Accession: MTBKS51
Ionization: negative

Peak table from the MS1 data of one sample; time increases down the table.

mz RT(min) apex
925.079 3.84 1.8e1
113.023 3.84 1.5e1
178.059 3.84 1.5e1
1341.322 3.84 1.2e1
390.114 3.84 1.2e1
222.057 3.85 3.9e1
794.208 3.85 3.1e1
486.043 3.85 2.1e1
970.054 3.86 3.2e1
896.086 3.86 2.6e1
536.002 3.86 1.8e1
165.014 3.86 1.4e1
857.135 3.86 1.3e1
725.212 3.86 9.1e0
537.010 3.86 1.9e1
521.171 3.88 3.7e1
432.188 3.88 3.6e1
537.189 3.90 2.1e1
1175.337 3.92 7.1e0
1009.035 3.92 3.4e1
226.877 3.92 2.0e1
979.099 3.93 4.3e1
495.048 3.93 4.0e1
527.045 3.93 2.7e1
196.884 3.93 6.1e0
427.097 3.95 1.8e1
948.134 3.95 5.1e0
193.048 3.96 3.8e1
916.087 3.97 3.7e1
447.045 3.97 4.3e1
535.985 3.97 4.1e1
740.191 3.97 2.4e1
837.170 3.97 1.5e1
440.032 3.98 3.5e1
600.065 3.98 2.5e1
1049.178 3.98 2.1e1
183.013 3.98 1.8e1
891.190 3.98 1.8e1
505.047 3.98 1.4e1
113.022 3.98 1.3e1
